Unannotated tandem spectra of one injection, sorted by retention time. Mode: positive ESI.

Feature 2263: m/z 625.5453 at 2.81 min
Product m/z	Abundance
67.0575	50
79.0572	50
81.0742	50
91.0584	74
93.0689	74
95.0904	50
105.0723	74
107.0872	50
119.0899	50
121.1044	99
127.9334	50
133.1063	50
147.1256	50
149.1337	50
175.1523	50
184.0851	50
203.1876	74
233.1681	50
265.2612	74
269.2266	50
339.2986	381
625.5491	1000

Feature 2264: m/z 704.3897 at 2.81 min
Product m/z	Abundance
63.9739	45
104.1065	91
120.1074	45
135.1212	91
152.0482	45
157.1822	45
167.1513	45
184.0793	1000
185.0817	91
203.1876	45
204.2106	45
209.1972	45
225.1542	45
227.1959	45
234.2208	45
240.1054	45
291.2669	45
339.3063	91
344.6966	45
392.1149	227
625.5457	503
704.3879	729

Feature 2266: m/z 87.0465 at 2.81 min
Product m/z	Abundance
40.0455	286
41.9422	286
43.0203	1000
44.0505	286
45.0419	333
46.9635	286
47.9344	333
51.0444	286
56.0292	286
60.0794	286
62.0031	286
62.9718	286
67.0495	286
68.0764	286
69.0317	286

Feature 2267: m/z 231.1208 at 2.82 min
Product m/z	Abundance
42.9033	286
43.0101	286
45.0570	286
76.9324	667
86.0180	333
104.0535	286
111.9001	286
115.0619	333
117.0665	333
130.0707	333
132.0900	667
136.9915	333
140.0698	333
142.0728	333
143.8254	286
144.0176	286
144.8875	286
150.9671	286
159.0980	1000
166.0611	333
213.0709	333
214.0814	333

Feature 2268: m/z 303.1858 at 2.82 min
Product m/z	Abundance
43.0046	125
73.0168	125
76.0242	125
79.0560	125
80.0525	125
83.0385	125
85.0225	249
86.9878	125
97.0132	249
105.0752	249
135.1228	249
144.0867	249
169.1121	249
182.1604	374
197.1098	249
212.1590	249
223.1260	499
240.1446	1000
257.1685	249
258.1634	623
286.1615	249
292.2535	249

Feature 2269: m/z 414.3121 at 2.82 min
Product m/z	Abundance
68.0892	63
73.0613	63
84.0456	251
85.1015	63
99.0181	63
101.0760	125
130.0531	938
135.1195	63
136.0703	125
147.0796	1000
170.0583	125
182.1585	63
184.0603	63
187.0870	125
204.1102	63
205.9575	63
211.2164	125
239.2286	63
240.2470	63
268.2382	63
314.8646	63
322.6957	63

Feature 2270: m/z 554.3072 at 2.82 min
Product m/z	Abundance
71.0381	32
73.0408	32
95.0863	64
96.9205	32
104.1094	1000
128.1083	32
130.0515	32
177.0489	32
184.0851	129
192.0131	32
240.1098	97
242.0300	64
245.7523	32
251.2419	32
395.0620	64
415.2381	64
457.2120	64
462.2865	64
496.3540	64
518.3340	64
536.2927	64
554.2992	196

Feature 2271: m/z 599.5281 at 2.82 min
Product m/z	Abundance
67.0541	194
71.0832	97
81.0730	97
86.0975	194
89.0619	97
91.0530	194
104.1094	291
107.0886	194
117.0589	97
119.0884	194
133.1030	97
147.1222	194
157.1047	97
203.1836	194
239.2503	291
313.2881	485
343.0782	194
344.0915	194
361.1036	485
367.2882	194
417.3371	194
599.5231	1000

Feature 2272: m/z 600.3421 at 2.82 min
Product m/z	Abundance
57.0712	43
62.9852	86
86.0949	86
89.0340	43
104.1108	43
123.1233	86
132.9215	43
140.9344	43
166.0683	43
184.0812	43
189.1592	43
201.1255	43
232.7520	43
249.9116	43
257.2496	43
262.0596	172
266.1088	129
285.0239	43
313.2856	129
344.0889	172
362.0977	882
600.3423	1000

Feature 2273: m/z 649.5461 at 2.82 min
Product m/z	Abundance
55.0155	31
67.0598	31
69.0714	31
81.0742	31
91.0517	31
93.0730	31
95.0891	62
105.0738	62
107.0857	31
109.1080	62
117.0771	31
119.0960	31
121.1044	31
131.0567	31
133.0998	31
184.0717	31
187.1543	31
228.9214	31
362.1031	62
600.3423	154
600.5317	92
649.5468	1000

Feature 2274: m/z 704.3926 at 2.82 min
Product m/z	Abundance
78.0756	21
104.1108	21
169.8567	21
171.1909	21
184.0831	494
184.9651	21
185.0951	21
234.1692	43
248.8508	21
261.7707	21
290.1407	21
312.1399	43
313.2731	21
330.0611	21
339.2597	21
360.1748	21
384.9183	21
392.1094	114
393.1174	21
393.4435	21
649.5540	130
704.3917	1000

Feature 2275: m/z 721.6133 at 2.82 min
Product m/z	Abundance
137.9786	42
167.8242	42
184.0755	1000
185.0836	42
244.9532	42
284.2509	42
313.1339	42
325.8947	42
339.0682	42
340.0471	42
342.0611	84
343.0287	42
345.0072	84
347.0227	167
375.8241	42
380.2946	42
385.4203	42
392.1066	84
398.0032	42
704.3917	447
704.5521	167
721.6236	209

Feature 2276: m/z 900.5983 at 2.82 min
Product m/z	Abundance
77.9552	34
88.1174	34
124.8289	34
130.0386	34
130.8396	34
171.1210	34
174.9533	34
177.9589	34
178.8318	34
184.0889	34
198.9986	34
240.9773	34
249.1524	34
299.7902	34
311.2491	34
313.2881	34
315.2737	69
352.9646	34
381.2654	34
623.5402	1000
883.5730	69
900.5854	69

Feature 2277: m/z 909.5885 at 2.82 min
Product m/z	Abundance
75.9641	125
124.1609	125
149.9844	125
177.9627	125
178.9521	125
213.1325	125
227.2086	125
296.1682	125
303.1527	125
303.9313	125
317.8191	125
333.2603	125
339.3037	125
385.2906	125
389.9861	125
390.7219	125
399.9458	125
417.0672	125
450.4727	125
623.5261	625
649.5432	1000
734.1890	250

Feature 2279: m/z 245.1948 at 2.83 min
Product m/z	Abundance
40.9128	35
44.0505	35
57.0596	35
69.0703	71
80.0538	35
86.0975	1000
88.0014	35
102.9625	35
113.0388	35
114.0436	71
132.1046	35
142.0361	35
147.9536	35
157.9373	30
162.8245	30
163.2085	30
165.7914	30
169.0756	30
169.8696	30
170.1536	30
173.9862	30
175.9232	30

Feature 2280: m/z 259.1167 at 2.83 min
Product m/z	Abundance
71.0559	250
80.9503	250
86.1015	1000
96.0453	250
98.9762	500
103.1152	250
112.0325	250
113.0373	250
130.0675	250
132.0836	250
139.0538	250
140.0749	250
140.8527	250
151.0552	250
156.0110	250
162.0972	214
169.0683	250
177.0677	250
184.1614	250
244.0106	250
244.1445	250
255.9036	250

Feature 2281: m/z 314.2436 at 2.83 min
Product m/z	Abundance
60.0588	79
69.0680	79
82.9490	79
85.0329	1000
87.0744	79
95.0644	79
134.8746	158
137.0475	79
144.1003	79
160.0478	79
182.0884	79
199.0780	79
203.0155	68
203.1376	68
207.9389	68
209.1180	68
212.0015	68
234.1220	79
242.9229	79
243.8942	79
255.1779	79
272.0287	79

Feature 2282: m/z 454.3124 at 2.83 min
Product m/z	Abundance
44.9806	33
45.9091	33
57.0713	33
71.0879	67
81.0755	33
83.0872	100
85.0316	67
95.0891	67
97.1018	67
99.0839	67
103.0809	33
104.1137	33
109.1036	67
118.1211	33
131.1243	33
133.0674	33
156.0181	33
184.0794	100
257.2610	67
282.2854	100
312.2766	100
313.2882	1000

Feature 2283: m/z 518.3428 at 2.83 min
Product m/z	Abundance
45.0353	73
80.9491	73
86.1028	73
96.0646	73
104.1137	710
136.0655	73
146.8667	73
159.0732	73
184.0718	292
206.0201	73
230.8072	73
234.0704	73
257.2520	146
265.0164	73
282.2949	73
288.1168	73
302.7296	73
304.1765	73
313.2832	406
330.6512	73
375.1761	73
459.2699	1000

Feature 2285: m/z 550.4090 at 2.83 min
Product m/z	Abundance
60.0795	15
86.0975	30
104.1108	625
105.1127	15
125.0033	15
166.0702	15
184.0813	607
185.0837	23
258.1228	23
295.1124	15
385.2907	15
508.3868	15
526.4060	30
532.3978	122
550.4086	1000

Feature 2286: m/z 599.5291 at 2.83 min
Product m/z	Abundance
57.0713	74
69.0750	74
81.0730	74
83.0872	74
86.1002	74
104.1137	149
105.0724	74
119.0900	74
123.1202	74
131.0857	112
147.1206	74
177.1762	74
184.0756	368
203.1937	74
239.2439	149
265.1194	74
313.2832	513
361.1038	112
532.4043	186
548.7316	74
550.4053	1000
599.5267	878

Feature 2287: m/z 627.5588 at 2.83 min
Product m/z	Abundance
81.0705	42
85.1016	42
95.0850	83
105.0709	63
107.0901	42
109.1036	42
119.0884	63
137.1364	63
149.1320	42
151.1502	42
203.1937	42
234.1585	63
235.1553	42
267.2794	63
313.2782	83
339.3065	63
340.3064	42
341.3183	347
361.1064	42
395.3471	42
599.5233	211
627.5545	1000

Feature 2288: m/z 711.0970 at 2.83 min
Product m/z	Abundance
171.1248	26
177.0490	39
179.0461	53
283.0581	66
285.0572	84
287.0490	26
336.0679	709
337.0322	26
338.0676	1000
340.0654	308
341.3183	39
361.1091	26
389.0710	270
391.0694	442
393.0674	201
442.0710	92
444.0767	398
446.0750	499
497.0684	26
499.0757	26
627.3644	26
627.5439	80

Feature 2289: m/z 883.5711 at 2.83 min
Product m/z	Abundance
99.0923	138
149.0857	69
189.8460	69
192.8281	69
225.8254	69
228.7790	69
230.0562	69
260.9938	69
269.7388	69
275.3115	69
283.0699	69
293.2371	138
313.2882	138
336.0628	276
338.0676	785
340.0706	207
391.0666	207
393.0619	138
444.0826	138
446.0691	207
562.5555	138
623.5299	1000

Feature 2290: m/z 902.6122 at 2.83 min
Product m/z	Abundance
149.8554	23
174.8734	23
180.0442	23
203.1797	23
216.1923	23
311.2542	23
312.2642	23
313.2857	23
339.3013	45
341.2690	23
368.7901	23
420.9539	23
437.8880	23
443.8990	23
470.7922	23
487.7471	23
581.3293	45
623.5299	254
624.5410	68
625.5459	1000
867.5798	45
883.5984	45

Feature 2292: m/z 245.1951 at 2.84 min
Product m/z	Abundance
44.0524	52
69.0750	52
83.9323	26
86.0989	1000
95.0946	26
108.0989	26
118.0692	26
123.9950	52
132.1094	26
133.9915	26
135.1049	26
137.9952	26
142.0327	26
181.0828	22
182.1643	22
202.8393	26
208.7747	26
212.1980	26
240.8116	26
241.0166	26
242.0563	26
243.2823	26

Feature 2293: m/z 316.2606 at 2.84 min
Product m/z	Abundance
56.0440	22
57.0331	22
60.0838	87
85.0303	1000
86.1002	43
95.0850	22
108.0244	22
123.1233	22
127.0607	22
134.0631	22
137.1776	22
144.1104	43
145.8754	43
153.8123	22
155.1521	43
187.9435	22
189.1650	22
192.8300	22
210.9143	22
256.1127	43
257.1866	65
316.2653	109

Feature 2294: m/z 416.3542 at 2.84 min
Product m/z	Abundance
53.0364	64
60.0816	191
64.0358	64
71.0808	64
85.0316	1000
97.1087	64
101.0633	64
111.0514	127
124.0044	64
129.0534	127
144.1020	64
145.0517	127
152.0223	64
200.1820	64
219.2219	64
245.2657	64
264.8860	64
268.7334	64
269.1921	64
303.0696	127
339.2625	127
416.3588	707

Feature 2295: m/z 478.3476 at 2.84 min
Product m/z	Abundance
56.9217	87
57.0713	87
83.0988	87
85.0290	173
86.0975	173
104.8996	87
109.8948	87
123.1218	87
125.0033	87
204.1183	87
219.1261	87
224.8086	87
241.1716	87
248.2194	87
257.1956	87
267.0175	87
320.9991	87
337.2903	722
341.9625	87
416.3445	173
419.2659	346
478.3480	1000

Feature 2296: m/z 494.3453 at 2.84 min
Product m/z	Abundance
86.0975	35
104.1094	276
184.0813	1000
476.3246	37
494.3430	164

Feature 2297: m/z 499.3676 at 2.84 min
Product m/z	Abundance
86.1041	24
104.1094	357
105.1142	40
184.0794	1000
185.0856	40
186.0850	73
311.2691	24
476.3338	133
481.3558	40
494.3399	416
499.3646	92

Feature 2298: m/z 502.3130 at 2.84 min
Product m/z	Abundance
44.0496	130
81.0718	87
95.0905	174
119.0823	87
120.9715	87
136.0687	87
147.1308	43
157.1083	43
161.1271	43
164.0138	130
165.1370	43
171.1046	43
184.0737	87
185.1315	87
203.1877	87
269.2382	87
330.2910	87
339.3091	130
361.2881	1000
457.2723	87
459.2639	217
499.3583	130

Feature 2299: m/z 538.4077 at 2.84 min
Product m/z	Abundance
104.1080	963
105.0925	45
129.0757	45
149.1372	45
184.0775	1000
185.0780	45
186.0831	45
188.8501	45
203.1857	45
204.9202	45
223.0862	45
233.7866	45
240.9970	45
258.1251	91
281.0589	182
283.0557	91
311.2765	91
338.9726	91
361.2961	136
417.0502	136
520.4064	251
538.4072	839

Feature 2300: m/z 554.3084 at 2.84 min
Product m/z	Abundance
86.1028	86
94.0627	173
104.1108	1000
108.0244	86
120.8911	86
141.0563	86
147.0660	86
159.9927	86
179.0480	86
180.8049	86
184.0756	346
198.1154	86
287.0514	173
392.8919	173
444.0945	173
457.2272	259
496.2665	173
496.3699	173
518.2830	173
536.2864	173
538.4171	432
554.3027	259

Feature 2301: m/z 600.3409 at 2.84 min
Product m/z	Abundance
71.0666	148
73.0097	148
83.0885	148
85.1029	148
104.1123	297
109.1021	297
121.1013	297
175.1170	148
182.0847	148
203.1877	445
204.1926	148
228.1927	148
239.2504	148
240.2689	148
255.1802	148
262.0711	445
262.1894	297
313.3056	297
314.2989	445
339.3013	297
362.0899	1000
554.3060	297

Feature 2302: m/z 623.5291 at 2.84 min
Product m/z	Abundance
67.0564	33
71.0891	49
79.0560	33
81.0730	49
83.0872	33
91.0571	33
95.0891	49
97.1060	33
105.0738	33
109.1065	33
117.0772	33
119.0869	33
131.0921	33
133.1063	33
157.1065	33
185.1373	33
189.1728	33
239.2483	66
313.2932	33
337.2825	33
600.3632	66
623.5264	1000

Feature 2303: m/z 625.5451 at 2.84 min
Product m/z	Abundance
41.0397	44
79.0548	87
81.0730	66
91.0571	44
93.0717	44
95.0877	109
109.1036	66
119.0900	44
123.1171	66
131.0921	44
135.1212	44
173.1364	44
201.1655	44
203.1857	87
234.1585	44
239.2504	66
287.2515	44
338.2692	44
339.2987	147
341.3157	87
623.5334	335
625.5494	1000

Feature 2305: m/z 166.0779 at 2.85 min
Product m/z	Abundance
42.0369	62
53.0160	31
67.0311	31
69.0469	62
79.0297	124
80.0248	31
94.0436	62
96.0549	93
97.0464	31
98.0388	31
103.0581	62
107.0232	93
119.0485	31
120.0889	31
121.0549	93
123.0703	62
124.0576	854
124.8760	31
125.0300	31
126.9767	31
148.0681	31
149.0479	1000

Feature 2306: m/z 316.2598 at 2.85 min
Product m/z	Abundance
57.0362	36
60.0827	54
71.0867	36
85.0302	1000
95.0849	36
144.1053	72
149.0479	54
166.0756	36
256.1059	36
257.1798	36

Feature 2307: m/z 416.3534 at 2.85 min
Product m/z	Abundance
57.0691	42
60.0827	127
85.0302	1000
95.0329	42
99.8814	42
103.0424	84
109.0977	42
111.0425	42
127.1478	42
130.0675	42
136.0654	127
144.1104	42
145.0550	327
154.8913	42
157.0572	42
195.1829	42
204.1303	42
215.8494	42
219.2155	84
224.8929	42
339.2675	169
416.3558	954

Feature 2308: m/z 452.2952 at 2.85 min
Product m/z	Abundance
44.0533	22
67.0575	22
69.0715	44
81.0679	33
83.0898	44
95.0891	22
97.1046	22
104.1122	33
109.1021	33
111.1180	22
121.1075	44
135.1195	33
137.1347	22
139.1151	22
149.1440	33
177.1705	22
184.0813	22
237.2308	87
280.2748	22
310.3275	22
311.2665	1000
416.3529	55

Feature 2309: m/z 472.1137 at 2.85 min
Product m/z	Abundance
84.0482	107
99.0279	107
127.0242	107
140.0233	428
142.0327	107
151.0552	428
155.0383	322
158.0150	107
170.0399	536
183.0188	214
198.0086	214
199.0600	214
227.0625	214
228.0653	214
243.0587	214
245.0764	322
258.0685	214
296.0498	214
311.2665	1000
336.0009	214
369.0843	214
399.1003	214

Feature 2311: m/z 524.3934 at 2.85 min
Product m/z	Abundance
86.0975	38
104.1094	850
184.0813	1000
258.1182	23
341.3182	25
506.3828	127
524.3958	991

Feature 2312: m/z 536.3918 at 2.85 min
Product m/z	Abundance
104.1079	363
184.0793	509
281.0636	85
415.0549	28
447.2897	22
506.3828	177
518.3884	28
524.3925	1000

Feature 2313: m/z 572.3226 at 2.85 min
Product m/z	Abundance
59.0285	35
71.0535	35
104.1079	174
114.8931	35
116.1120	35
117.0756	35
136.0654	139
164.1992	35
182.0903	35
184.0832	70
184.9690	35
199.7725	35
244.0500	35
262.0551	338
266.2280	35
281.0636	70
287.8043	35
288.0547	35
311.2715	70
362.1031	104
536.3871	174
572.3206	1000

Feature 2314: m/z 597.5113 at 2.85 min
Product m/z	Abundance
69.0504	69
81.0743	69
91.0262	69
97.0699	69
104.1137	138
109.1050	138
119.9688	69
122.9129	69
131.0953	69
133.1014	69
135.9867	69
143.0932	69
143.9737	69
184.0774	69
196.8987	69
199.1195	69
201.1734	69
311.2764	208
313.2856	399
361.1036	138
572.3306	346
597.5118	1000

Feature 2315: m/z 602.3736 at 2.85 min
Product m/z	Abundance
62.9640	54
95.9778	54
104.1079	215
129.1555	54
156.0426	54
158.9580	107
162.2063	54
201.0119	54
204.1785	54
212.0158	107
213.7854	54
243.7428	54
262.0641	445
263.0616	54
264.0609	54
265.2612	54
271.2296	54
308.7722	54
313.2906	107
341.3156	107
597.5221	107
602.3688	1000

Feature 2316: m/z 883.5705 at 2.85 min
Product m/z	Abundance
67.9431	145
77.9627	145
93.9604	145
96.9426	145
98.9216	145
133.1095	145
199.1453	145
244.0434	145
262.0596	436
311.2740	145
313.2557	145
315.1540	145
339.3063	145
341.3208	145
358.2544	145
367.2991	145
376.7483	145
412.7847	145
441.1613	145
602.3826	723
623.5262	1000
883.5814	582

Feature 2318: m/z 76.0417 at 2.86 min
Product m/z	Abundance
41.0334	857
44.9213	1000
46.9057	857
54.9791	857
56.0850	857
56.7680	857
57.5788	857
57.8404	857
58.4953	857
58.6609	857
58.8980	857
59.0415	1000
59.6564	857
59.9162	857
60.7885	857
62.1171	857
63.5856	857
63.7785	857
64.1156	857
65.3674	857
65.5732	857
66.3345	857

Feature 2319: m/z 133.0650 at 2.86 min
Product m/z	Abundance
45.0061	428
50.0353	428
50.9892	428
51.9247	428
53.9678	428
57.9259	428
60.0076	428
61.0682	428
62.9071	428
64.9103	428
70.0714	500
72.9064	428
74.0254	428
74.9339	1000
75.9397	428
76.0781	428
77.0348	500
79.9947	428
80.9111	428
94.8713	500
95.1302	500
101.9894	500

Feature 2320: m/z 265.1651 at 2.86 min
Product m/z	Abundance
55.0541	137
72.0843	686
81.0730	137
87.0232	137
116.0302	137
120.0858	274
122.0792	137
136.0687	137
150.0774	137
164.0228	137
172.8794	118
173.1234	118
174.1920	118
175.8393	118
176.0574	118
179.1044	118
192.0268	137
196.9697	686
222.2200	274
223.9791	1000
248.2260	137
251.9843	274

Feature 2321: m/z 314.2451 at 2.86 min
Product m/z	Abundance
47.0309	52
47.9549	52
71.0547	60
85.0328	1000
135.1195	60
136.0720	60
143.1772	60
144.1070	60
149.0204	60
157.0801	121
181.0885	60
183.2090	60
188.1227	60
199.0759	60
204.7814	52
206.1230	52
232.7648	60
233.0351	60
255.1576	60
261.1913	60
267.2701	60
280.1313	60

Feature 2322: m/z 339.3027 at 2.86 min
Product m/z	Abundance
55.0552	1000
67.0575	500
69.0750	500
81.0743	500
95.0849	500
97.1032	1000
109.1080	500
110.0642	500
121.1044	500
137.0475	500
164.1308	500
187.9280	500
190.2451	500
200.0646	500
201.1654	500
211.8767	428
223.8466	500
226.0873	500
241.7611	500
255.1644	500
266.8613	500
313.9825	1000

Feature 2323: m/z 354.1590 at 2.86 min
Product m/z	Abundance
69.0785	250
81.8722	250
95.0891	250
100.0402	250
122.0590	250
125.0111	250
130.0691	500
134.0777	250
146.0605	250
150.0567	750
152.0725	1000
155.1328	250
158.0874	250
159.0962	500
163.0953	500
181.1036	500
219.0803	500
225.0973	1000
275.1342	750
281.1437	500
292.1574	500
293.1479	500

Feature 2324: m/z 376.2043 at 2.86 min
Product m/z	Abundance
53.9585	117
56.0503	233
61.0155	117
85.1054	117
86.0988	583
98.0416	117
104.0563	1000
107.9353	117
130.0627	117
132.1078	117
143.8540	117
146.0689	117
158.0415	117
203.1456	233
217.1480	117
238.1148	100
265.1765	117
281.1413	117
292.8400	117
302.1967	117
307.2972	117
327.0628	117

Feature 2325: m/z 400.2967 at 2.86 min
Product m/z	Abundance
54.0473	42
57.0734	84
65.0440	42
71.0915	42
74.0254	84
85.1002	42
87.0587	169
88.0423	42
95.0849	42
111.8956	42
116.0363	126
127.0527	84
133.0658	1000
155.0470	42
158.0468	42
173.0605	211
190.0939	42
204.9483	42
208.1720	42
211.2144	248
227.0138	42
240.2426	84

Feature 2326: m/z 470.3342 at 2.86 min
Product m/z	Abundance
75.0239	164
78.9261	82
86.0910	82
104.1180	82
133.0658	164
138.1405	82
140.0748	82
141.0629	82
156.1550	82
167.9117	82
184.0813	1000
185.0856	638
186.0888	329
189.1862	82
252.7903	82
268.2451	164
270.2491	82
286.2566	82
326.2932	82
329.2981	82
331.1369	82
470.3317	164

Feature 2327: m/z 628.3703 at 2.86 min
Product m/z	Abundance
84.0289	148
94.1240	148
135.1179	148
142.9133	148
148.0784	148
184.0793	297
185.0798	148
186.0830	297
208.9208	148
215.1809	148
240.0336	148
262.7426	148
288.0547	148
307.7310	148
323.9643	148
329.2675	148
333.9252	148
340.3037	148
341.3208	297
342.3133	148
362.1005	297
628.3643	1000

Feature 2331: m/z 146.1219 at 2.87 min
Product m/z	Abundance
41.0406	92
43.0240	107
44.9119	92
45.9386	92
49.9061	92
51.0655	92
52.9444	92
55.0520	92
55.9283	92
56.0566	92
56.9662	92
58.9983	107
65.0111	92
68.9559	92
70.0302	92
70.9446	92
72.0832	92
77.0225	92
77.9217	92
87.0442	1000
92.0643	107
128.9129	107

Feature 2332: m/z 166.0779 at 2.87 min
Product m/z	Abundance
42.0342	56
55.0291	38
67.0288	75
69.0469	38
70.0278	38
79.0310	56
83.9993	38
87.0456	38
94.0422	38
96.0591	56
103.0567	38
107.0334	56
108.0463	38
110.0569	38
112.0057	38
120.0858	56
124.0514	696
148.0681	38
149.0514	1000
166.0792	336

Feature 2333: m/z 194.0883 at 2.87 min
Product m/z	Abundance
65.0394	35
76.0414	130
91.0557	1000

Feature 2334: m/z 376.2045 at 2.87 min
Product m/z	Abundance
44.9053	56
56.0524	112
61.0144	56
65.0394	56
66.0167	56
70.0020	56
76.0414	112
86.1001	224
91.0544	224
104.0549	1000
111.1299	56
130.0483	56
198.0936	56
208.9391	56
215.1418	112
229.1554	112
235.7397	48
253.8080	56
254.0298	56
263.1437	56
266.7236	56
369.4246	56

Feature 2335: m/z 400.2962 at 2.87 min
Product m/z	Abundance
44.9731	34
57.0702	34
67.0530	34
70.0290	34
74.0267	67
86.0975	34
87.0560	257
88.0462	34
95.0836	67
97.0977	34
99.1174	34
109.1447	34
111.1165	34
111.9120	34
115.0484	34
116.0378	67
133.0642	1000
155.0470	67
173.0624	217
211.2083	370
240.2405	135
268.2360	101

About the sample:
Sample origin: Homo sapiens
Mass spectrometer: ABI Sciex 6600 TripleTOF
Study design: Untargeted metabolomics of MCF-7 breast cancer cells comparing control cells with YEATS4 knockdown cells. The study tests how this histone crotonylation reader affects fatty acid metabolism. Pooled QC samples were also run.
Run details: genotype: wild type; material: breast cancer cells; strain: MCF-7; treatment: Wild-type; chromatography: Reversed phase; ACQUITY UPLC BEH Amide (100 x 2.1mm,1.7um)
Dataset: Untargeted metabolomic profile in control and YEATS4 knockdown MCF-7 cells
